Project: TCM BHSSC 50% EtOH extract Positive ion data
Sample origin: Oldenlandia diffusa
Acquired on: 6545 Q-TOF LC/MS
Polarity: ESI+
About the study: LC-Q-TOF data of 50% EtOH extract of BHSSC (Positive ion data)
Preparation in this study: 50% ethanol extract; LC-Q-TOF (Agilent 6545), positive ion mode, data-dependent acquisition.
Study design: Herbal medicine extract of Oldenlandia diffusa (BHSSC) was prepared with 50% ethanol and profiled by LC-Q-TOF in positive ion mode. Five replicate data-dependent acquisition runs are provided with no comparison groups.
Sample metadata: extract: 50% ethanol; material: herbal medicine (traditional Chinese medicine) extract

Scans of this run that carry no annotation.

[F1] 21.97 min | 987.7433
MZ, Height (%)
119.0602, 9
233.2240, 6
244.2106, 18
602.4108, 14
605.3502, 10
674.5508, 4
704.5021, 3
987.7411, 100

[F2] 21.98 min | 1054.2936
MZ, Height (%)
147.0654, 56
149.0425, 6
207.0306, 31
221.0838, 95
266.9980, 6
281.0511, 100
295.0998, 11
324.9857, 2
341.0157, 44
355.0689, 96
369.1320, 1
400.9834, 8
415.0337, 16
429.0850, 22
475.0116, 4
489.0536, 5
503.1114, 7
507.2399, 3
577.1328, 2

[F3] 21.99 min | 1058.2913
MZ, Height (%)
147.0645, 47
148.0649, 11
195.0949, 17
207.0319, 86
209.0253, 8
221.0855, 60
222.0881, 12
223.0790, 36
255.1789, 7
267.9997, 27
274.2270, 9
281.0488, 100
282.0559, 47
283.0445, 39
284.0516, 34
341.0148, 30
341.0467, 29
343.0181, 57
344.0144, 3
355.0734, 61
356.0654, 46
357.0681, 69
358.0685, 25
359.0696, 29
371.1212, 7
416.0326, 8
417.0283, 49
429.0893, 18
430.0905, 35
431.0873, 18
432.0928, 11
550.0182, 12
638.4178, 18
888.4973, 26

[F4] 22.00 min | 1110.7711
MZ, Height (%)
134.0594, 12
242.2857, 5
275.1610, 25
283.2619, 17
1110.7703, 100

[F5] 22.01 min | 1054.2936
MZ, Height (%)
147.0656, 68
207.0306, 29
221.0837, 98
223.0578, 7
266.9980, 5
281.0508, 83
295.1010, 13
341.0168, 33
355.0687, 100
369.1187, 3
415.0352, 16
429.0870, 44
489.0536, 3
503.1050, 16
824.6130, 2

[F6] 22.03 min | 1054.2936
MZ, Height (%)
147.0657, 31
207.0307, 28
221.0840, 67
223.0649, 3
233.1553, 2
265.0150, 2
266.9979, 8
271.1671, 2
281.0495, 73
295.1009, 12
326.9599, 4
341.0167, 31
355.0682, 100
356.0717, 4
369.1122, 3
400.9997, 2
405.2651, 2
415.0331, 24
429.0882, 18
460.9452, 2
489.0537, 4
503.1049, 7
691.4772, 3

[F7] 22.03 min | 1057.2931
MZ, Height (%)
147.0655, 80
148.0653, 18
207.0322, 31
208.0357, 7
209.0347, 16
210.0309, 12
221.0829, 100
222.0845, 56
248.9842, 5
266.9938, 17
281.0475, 72
282.0519, 38
283.0476, 19
284.0504, 11
295.0994, 7
296.1017, 31
297.1042, 4
328.9645, 13
341.0180, 39
343.0131, 31
344.0125, 14
355.0697, 85
356.0698, 55
357.0704, 28
358.0641, 13
400.9825, 11
401.9868, 9
403.9925, 6
415.0383, 12
416.0317, 6
430.0898, 19
431.0870, 16
432.0856, 14
477.0033, 7
478.0052, 6
845.6857, 7

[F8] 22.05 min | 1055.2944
MZ, Height (%)
104.0712, 2
147.0651, 49
148.0653, 17
207.0315, 31
221.0844, 85
222.0864, 26
225.1075, 2
266.9985, 10
281.0503, 100
282.0514, 52
295.1039, 7
326.9642, 2
341.0161, 29
342.0187, 9
355.0687, 93
356.0671, 51
369.1187, 3
385.9514, 2
401.9812, 5
415.0337, 21
416.0334, 12
429.0885, 28
430.0969, 10
474.9960, 4
490.0739, 3
503.1069, 7
504.1066, 5
564.0748, 4
686.4865, 2
740.9315, 3
747.4231, 3

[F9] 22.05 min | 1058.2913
MZ, Height (%)
147.0653, 54
148.0677, 43
207.0303, 48
209.0297, 18
221.0839, 75
222.0830, 22
223.0789, 24
267.9941, 14
281.0521, 100
282.0508, 17
283.0475, 81
284.0521, 31
285.0435, 18
297.1220, 2
328.9614, 25
341.0166, 16
342.0174, 29
343.0159, 9
345.0094, 21
355.0675, 79
356.0708, 34
357.0671, 65
358.0616, 24
369.1187, 13
372.1137, 21
415.0390, 6
417.0347, 29
418.0377, 4
422.1545, 13
430.0902, 14
431.0873, 30
433.0851, 9
581.1178, 10

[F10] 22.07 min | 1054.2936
MZ, Height (%)
106.0854, 2
147.0656, 41
207.0316, 38
221.0842, 100
223.0597, 5
235.0119, 2
250.9721, 2
266.9948, 7
281.0491, 81
295.1013, 19
301.9745, 3
326.9642, 3
341.0161, 34
355.0683, 79
400.9873, 4
415.0350, 11
429.0885, 23
463.2190, 3
493.3215, 1
503.1089, 7

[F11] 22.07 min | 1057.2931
MZ, Height (%)
147.0645, 96
148.0607, 15
177.1262, 32
207.0314, 32
209.0297, 12
221.0835, 92
222.0833, 68
223.0784, 29
224.0666, 20
267.0001, 44
268.9976, 12
281.0507, 75
282.0516, 34
283.0504, 27
284.0461, 15
295.1053, 14
296.1039, 8
341.0164, 42
342.0150, 19
343.0154, 46
355.0686, 94
356.0710, 100
357.0641, 50
358.0654, 13
371.1140, 19
415.0388, 11
416.0326, 16
417.0302, 21
418.0377, 22
429.0863, 58
430.0852, 29
431.0869, 34
550.0210, 7
577.1161, 9
1012.4491, 11
1038.6263, 8

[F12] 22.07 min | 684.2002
MZ, Height (%)
120.9660, 19
133.0646, 18
147.0654, 4
165.0144, 19
165.1255, 14
169.1030, 6
180.0693, 17
187.1516, 22
207.0303, 57
221.0834, 77
223.0629, 23
242.2480, 13
266.9992, 69
281.0540, 15
314.2071, 22
341.0194, 100
345.2413, 5
355.0710, 15
403.2772, 12
415.2221, 7
546.3356, 17
